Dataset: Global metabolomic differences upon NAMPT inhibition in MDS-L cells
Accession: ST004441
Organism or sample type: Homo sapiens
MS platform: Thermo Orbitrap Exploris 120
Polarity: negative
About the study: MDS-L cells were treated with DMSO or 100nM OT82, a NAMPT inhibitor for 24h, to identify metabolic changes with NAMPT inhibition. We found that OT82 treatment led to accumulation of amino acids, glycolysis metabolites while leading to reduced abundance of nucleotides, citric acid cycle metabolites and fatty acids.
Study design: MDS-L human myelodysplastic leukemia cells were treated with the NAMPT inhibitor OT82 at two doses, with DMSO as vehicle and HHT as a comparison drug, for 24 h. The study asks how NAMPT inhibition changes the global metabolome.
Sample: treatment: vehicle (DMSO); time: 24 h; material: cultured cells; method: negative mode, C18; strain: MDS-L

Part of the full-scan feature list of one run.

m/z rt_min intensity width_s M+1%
427.198 1.95 8.3e4 9 -
336.130 1.95 7.0e4 4 -
281.103 1.95 6.7e4 11 -
165.092 1.95 5.2e4 3 -
199.061 1.95 4.1e4 2 -
413.182 1.95 9.6e4 8 -
287.186 1.95 8.5e4 9 -
128.005 1.95 6.4e4 12 -
169.087 1.96 1.4e5 5 -
277.181 1.96 8.6e4 1 -
339.181 1.96 7.0e4 3 -
135.045 1.96 4.5e4 3 -
168.030 1.96 2.3e5 3 -
385.187 1.96 1.4e5 10 -
393.172 1.96 3.5e5 3 -
366.221 1.96 2.4e5 3 -
339.145 1.96 1.8e5 4 -
480.310 1.96 1.5e5 5 -
169.834 1.96 8.8e4 6 -
385.140 1.96 7.9e4 2 -
362.109 1.96 7.9e4 4 -
350.146 1.96 7.6e4 4 -
475.174 1.96 7.0e4 3 -
279.124 1.96 6.7e4 5 -
253.217 1.96 6.1e4 4 -
373.223 1.96 6.1e4 12 -
239.096 1.96 4.8e4 2 -
305.215 1.97 3.5e5 2 -
407.187 1.97 3.2e5 3 -
383.143 1.97 2.6e5 2 -
227.165 1.97 2.3e5 2 20
421.227 1.97 2.2e5 2 -
337.184 1.97 1.5e5 2 -
155.108 1.97 1.4e5 3 -
459.224 1.97 7.9e4 15 -
191.108 1.97 6.7e4 2 -
478.294 1.97 6.3e4 2 -
201.066 1.97 6.0e4 1 -
118.970 1.97 5.8e4 17 -
471.224 1.97 5.7e4 8 -
361.166 1.97 5.2e4 1 -
441.176 1.97 4.7e4 2 -
441.253 1.97 3.6e5 1 -
473.403 1.97 2.2e5 2 37
136.863 1.97 1.8e5 6 -
323.190 1.97 1.7e5 2 -
399.202 1.97 1.1e5 13 -
449.312 1.97 9.4e4 2 -
311.150 1.97 8.7e4 5 -
301.202 1.97 7.6e4 3 -
273.171 1.97 7.2e4 3 -
128.960 1.97 5.5e4 4 -
219.088 1.97 5.1e4 5 -
187.061 1.97 4.8e4 4 -
139.076 1.97 4.1e4 2 -
165.019 1.97 3.9e4 2 -
191.056 1.97 3.5e4 2 -
485.279 1.98 2.0e5 1 -
369.192 1.98 1.0e5 11 -
281.139 1.98 9.4e4 6 -
463.291 1.98 8.9e4 2 -
104.954 1.98 8.5e4 9 -
389.273 1.98 8.2e4 4 -
473.239 1.98 7.5e4 12 -
434.167 1.98 5.7e4 9 -
292.104 1.98 5.5e4 4 -
485.239 1.98 8.7e4 5 -
529.305 1.98 6.3e4 2 -
269.212 1.98 6.1e4 1 -
224.122 1.98 5.3e4 5 -
418.135 1.98 4.5e4 4 -
150.002 1.99 1.7e5 3 -
355.176 1.99 1.0e5 9 -
167.837 1.99 8.9e4 10 -
413.218 1.99 8.8e4 13 -
376.125 1.99 8.2e4 5 -
411.202 1.99 7.6e4 8 -
237.150 1.99 5.2e4 2 -
276.992 1.99 4.1e4 3 -
599.320 1.99 2.6e5 2 -
142.020 1.99 2.5e5 27 -
653.301 1.99 1.8e5 2 41
421.203 1.99 1.8e5 1 -
397.158 1.99 1.5e5 1 -
223.020 1.99 1.3e5 11 -
415.234 1.99 1.2e5 9 -
390.141 1.99 8.4e4 7 -
422.150 1.99 5.8e4 2 -
503.108 1.99 5.6e4 6 -
134.035 1.99 5.6e4 9 -
305.023 1.99 5.6e4 1 -
308.198 1.99 5.3e4 1 -
225.796 2.00 2.6e5 7 -
415.197 2.00 1.7e5 9 -
580.362 2.00 9.6e4 3 -
497.129 2.00 9.4e4 11 -
457.245 2.00 8.8e4 7 -
443.229 2.00 7.7e4 10 -
441.213 2.00 7.7e4 6 -
216.830 2.00 7.1e4 8 -
348.130 2.00 6.8e4 7 -
399.156 2.00 6.6e4 1 -
392.156 2.00 5.7e4 8 -
221.082 2.00 5.0e4 7 -
406.172 2.00 4.9e4 7 -
366.222 2.00 3.8e5 3 -
669.296 2.00 1.8e5 1 -
377.299 2.00 8.1e4 4 -
387.239 2.00 7.8e4 6 -
397.187 2.00 7.1e4 10 -
174.887 2.00 7.0e4 12 -
469.245 2.00 5.8e4 7 -
197.118 2.00 5.6e4 2 -
158.871 2.00 5.6e4 2 -
371.084 2.00 5.1e4 6 -
75.009 2.00 5.0e4 2 -
482.756 2.01 8.0e4 12 -
435.251 2.01 6.2e4 2 -
457.208 2.01 5.4e4 2 -
319.176 2.01 4.9e4 1 -
362.146 2.01 4.6e4 2 -
211.134 2.01 4.5e4 2 -
463.265 2.01 1.9e5 5 59
357.192 2.01 1.6e5 7 -
315.064 2.01 1.4e5 2 -
524.299 2.01 1.1e5 2 -
284.268 2.01 7.2e4 5 -
157.051 2.01 5.8e4 5 -
289.166 2.01 5.8e4 2 -
455.229 2.01 5.0e4 4 -
414.296 2.01 4.8e4 5 -
492.346 2.01 3.9e4 2 -
165.056 2.01 2.0e5 2 -
353.215 2.01 1.8e5 2 -
152.035 2.01 1.6e5 3 -
103.957 2.01 1.2e5 10 -
255.124 2.01 5.2e4 3 -
405.249 2.01 4.1e4 2 -
425.258 2.02 2.6e5 2 -
227.794 2.02 8.4e4 9 -
129.976 2.02 5.7e4 4 -
251.060 2.02 5.7e4 1 -
158.127 2.02 5.7e4 2 -
295.155 2.02 5.5e4 1 -
211.098 2.02 4.2e4 1 -
214.833 2.02 2.0e5 8 -
321.211 2.02 1.8e5 2 -
412.299 2.02 1.4e5 11 -
180.957 2.02 1.2e5 11 -
175.076 2.02 9.9e4 4 -
351.221 2.02 8.1e4 1 -
305.082 2.02 8.0e4 2 -
389.237 2.02 6.9e4 16 -
371.226 2.02 6.6e4 17 -
487.255 2.02 4.6e4 3 -
163.040 2.02 4.5e4 2 -
163.076 2.03 3.5e5 3 -
404.156 2.03 8.3e4 8 -
733.550 2.03 8.2e4 10 -
779.563 2.03 7.8e4 9 -
418.172 2.03 7.5e4 7 -
367.099 2.03 7.1e4 2 -
384.174 2.03 6.1e4 3 -
402.270 2.03 6.1e4 15 -
118.016 2.03 4.1e4 3 -
212.835 2.03 2.6e5 8 -
149.945 2.03 1.6e5 13 -
127.897 2.03 1.5e5 12 -
182.955 2.03 7.5e4 10 -
399.239 2.03 6.9e4 8 -
271.155 2.03 6.8e4 4 -
191.071 2.03 6.4e4 4 -
447.224 2.03 6.2e4 4 -
317.124 2.03 6.0e4 2 -
429.249 2.03 5.7e4 1 -
383.208 2.03 5.4e4 4 -
345.228 2.03 5.3e4 4 -
474.198 2.03 4.8e4 5 -
374.146 2.03 4.6e4 2 -
376.161 2.03 4.3e4 2 -
761.581 2.04 8.1e4 13 -
116.934 2.04 7.9e4 12 -
249.841 2.04 6.0e4 4 -
225.113 2.04 5.1e4 3 -
427.234 2.04 4.8e4 5 -
208.061 2.04 3.3e5 1 -
353.084 2.04 8.9e4 3 -
95.025 2.04 5.5e4 2 -
460.183 2.04 5.2e4 4 -
183.103 2.04 5.1e4 4 -
187.061 2.04 4.7e4 3 -
329.233 2.05 2.2e5 2 22
177.056 2.05 1.0e5 3 -
236.879 2.05 8.8e4 9 -
323.150 2.05 4.5e4 2 -
229.181 2.05 2.8e5 3 -
247.843 2.05 1.2e5 8 -
365.088 2.05 7.2e4 2 -
446.203 2.05 6.5e4 3 -
432.188 2.05 6.3e4 5 -
573.365 2.05 5.6e4 1 -
273.171 2.05 4.8e4 2 -
137.036 2.05 4.2e4 2 -
147.947 2.05 3.8e5 11 -
297.047 2.05 1.1e5 2 -
156.912 2.05 9.0e4 11 -
329.197 2.05 7.5e4 8 -
297.244 2.05 6.4e4 2 -
402.141 2.05 5.3e4 2 -
213.077 2.05 5.0e4 3 -
298.156 2.05 4.0e4 2 -
223.028 2.05 3.9e4 2 -
449.249 2.06 4.0e5 2 52
834.529 2.06 4.0e5 11 -
786.529 2.06 2.6e5 7 -
215.051 2.06 2.2e5 2 -
812.545 2.06 2.2e5 12 -
482.255 2.06 1.7e5 5 -
764.544 2.06 1.6e5 5 -
325.166 2.06 1.2e5 5 -
347.094 2.06 1.1e5 15 -
805.579 2.06 8.3e4 5 -
852.612 2.06 7.2e4 7 -
430.181 2.06 7.2e4 9 -
390.177 2.06 7.0e4 5 -
238.877 2.06 7.0e4 6 -
768.531 2.06 5.4e4 5 -
397.225 2.06 5.3e4 7 -
416.156 2.06 5.1e4 2 -
305.176 2.06 2.8e5 2 -
245.845 2.06 1.5e5 6 -
778.560 2.06 1.5e5 11 -
478.294 2.06 1.2e5 3 -
483.261 2.06 9.9e4 5 -
395.131 2.06 9.2e4 4 -
211.127 2.06 8.8e4 16 -
205.087 2.06 7.6e4 4 -
381.115 2.06 7.0e4 4 -
464.375 2.06 6.6e4 11 -
171.066 2.06 5.2e4 7 -
872.694 2.06 4.8e4 2 -
455.229 2.06 4.8e4 4 -
501.271 2.06 4.4e4 2 -
293.175 2.07 3.3e5 2 -
136.863 2.07 1.7e5 1 -
332.174 2.07 1.1e5 7 -
429.333 2.07 5.8e4 4 -
325.202 2.07 5.8e4 7 -
479.394 2.07 5.1e4 3 -
864.572 2.07 4.6e4 2 -
804.576 2.07 1.1e5 13 -
271.192 2.07 1.1e5 3 -
787.532 2.07 9.8e4 13 -
759.566 2.07 7.3e4 12 -
185.155 2.07 6.7e4 8 -
361.187 2.07 5.6e4 3 -
845.611 2.07 5.3e4 7 -
867.595 2.07 4.8e4 3 -
193.087 2.08 2.6e5 2 -
422.328 2.08 2.5e5 12 29
835.533 2.08 2.3e5 12 -
462.257 2.08 1.8e5 2 75
189.092 2.08 1.8e5 4 -
166.051 2.08 1.6e5 4 -
177.092 2.08 1.5e5 5 -
179.071 2.08 8.7e4 2 -
327.218 2.08 7.5e4 12 -
211.134 2.08 6.1e4 3 -
776.544 2.08 5.4e4 4 -
135.044 2.08 4.6e4 3 -
515.286 2.08 4.0e4 2 -
810.529 2.08 3.2e5 12 50
836.545 2.08 3.1e5 10 48
838.561 2.08 1.8e5 11 56
478.390 2.08 1.7e5 12 -
840.576 2.08 1.7e5 12 -
426.315 2.08 1.6e5 13 -
387.286 2.08 1.2e5 1 -
146.908 2.08 1.1e5 16 -
237.150 2.08 9.4e4 3 -
757.915 2.08 8.5e4 7 74
871.691 2.08 7.5e4 9 -
868.607 2.08 7.4e4 12 -
384.176 2.08 6.6e4 5 -
441.250 2.08 6.5e4 2 -
281.176 2.08 6.5e4 3 -
251.165 2.08 6.5e4 3 -
229.108 2.08 6.1e4 2 -
459.260 2.08 5.8e4 9 -
315.218 2.08 5.1e4 3 -
86.025 2.08 4.8e4 2 -
359.244 2.08 4.0e4 2 -
749.532 2.09 1.2e5 18 45
844.607 2.09 1.1e5 12 -
337.239 2.09 9.9e4 3 -
842.590 2.09 7.4e4 13 -
287.223 2.09 7.3e4 10 -
866.592 2.09 6.6e4 10 -
224.028 2.09 3.6e5 2 -
377.258 2.09 6.3e4 1 -
199.098 2.09 5.6e4 9 -
309.207 2.09 5.1e4 2 -
287.150 2.09 4.9e4 2 -
818.592 2.10 3.8e5 12 63
229.145 2.10 2.5e5 2 -
793.579 2.10 2.3e5 11 23
99.009 2.10 9.3e4 2 -
826.597 2.10 8.2e4 8 -
339.181 2.10 8.0e4 7 -
385.223 2.10 7.6e4 9 -
301.202 2.10 5.6e4 5 -
197.118 2.10 5.5e4 3 -
283.192 2.10 2.4e5 3 -
761.517 2.10 2.3e5 12 38
377.201 2.10 1.2e5 1 -
445.186 2.10 1.0e5 1 -
136.991 2.10 9.8e4 1 -
212.075 2.10 9.6e4 2 -
445.138 2.10 8.5e4 16 -
357.228 2.10 8.0e4 7 -
346.177 2.10 6.7e4 1 -
714.508 2.10 5.8e4 9 -
148.907 2.10 5.5e4 6 -
758.498 2.10 5.4e4 2 -
423.145 2.10 5.4e4 2 -
342.173 2.10 5.2e4 2 -
289.129 2.10 5.2e4 3 -
358.250 2.10 5.1e4 2 -
236.096 2.10 4.6e4 2 -
672.497 2.10 4.6e4 2 -
443.196 2.10 3.0e5 16 -
136.863 2.10 1.5e5 4 -
813.548 2.10 1.3e5 10 -
129.019 2.10 5.2e4 4 -
418.208 2.10 5.2e4 2 -
180.067 2.11 9.5e4 3 -
128.035 2.11 6.5e4 65 -
137.036 2.11 5.8e4 4 -
191.108 2.11 2.7e5 3 -
459.202 2.11 2.0e5 1 -
738.508 2.11 8.9e4 9 -
160.038 2.11 7.4e4 14 -
489.270 2.11 4.0e4 2 -
263.060 2.12 3.4e5 2 -
287.186 2.12 1.6e5 2 -
765.527 2.12 7.4e4 14 -
535.275 2.12 5.7e4 5 -
187.061 2.12 5.5e4 3 -
129.976 2.12 5.1e4 2 -
784.513 2.12 4.1e4 2 -
461.240 2.12 4.1e4 2 -
195.139 2.12 1.6e5 2 -
436.283 2.12 1.2e5 4 -
455.276 2.12 5.1e4 2 -
404.267 2.12 4.3e4 4 -
203.108 2.13 1.8e5 3 -
227.202 2.13 1.1e5 8 -
913.581 2.13 6.8e4 9 -
333.207 2.13 5.0e4 1 -
223.134 2.13 2.6e5 2 -
489.213 2.13 1.9e5 2 -
281.249 2.13 1.1e5 6 -
816.576 2.13 9.5e4 9 -
385.171 2.13 7.7e4 2 -
814.559 2.13 6.3e4 1 -
319.177 2.13 5.9e4 2 -
255.160 2.13 5.5e4 2 -
393.313 2.13 5.5e4 2 -
171.066 2.13 4.5e4 2 -
723.517 2.14 2.2e5 17 -
93.021 2.14 1.6e5 46 -
767.542 2.14 1.3e5 12 -
287.114 2.14 7.2e4 2 -
732.482 2.14 6.5e4 9 -
805.579 2.14 5.4e4 2 -
249.150 2.14 2.8e5 2 -
158.127 2.14 2.3e5 2 -
748.529 2.14 2.2e5 11 -
720.498 2.14 1.7e5 9 -
416.022 2.14 1.4e5 2 -
341.233 2.14 1.4e5 2 -
403.252 2.14 1.2e5 6 -
407.283 2.14 1.0e5 6 -
325.078 2.14 1.0e5 2 -
841.579 2.14 9.7e4 11 -
534.355 2.14 8.5e4 2 -
475.197 2.14 7.0e4 3 -
733.550 2.14 6.3e4 3 -
68.014 2.14 4.6e4 2 -
343.212 2.14 4.6e4 1 -
219.103 2.15 1.7e5 2 -
421.263 2.15 1.2e5 9 -
464.315 2.15 1.1e5 7 -
251.060 2.15 1.0e5 3 -
428.312 2.15 9.8e4 13 -
297.207 2.15 7.8e4 4 -
490.216 2.15 7.7e4 3 -
285.134 2.15 6.8e4 8 -
345.283 2.15 6.7e4 5 -
267.197 2.15 4.4e4 1 -
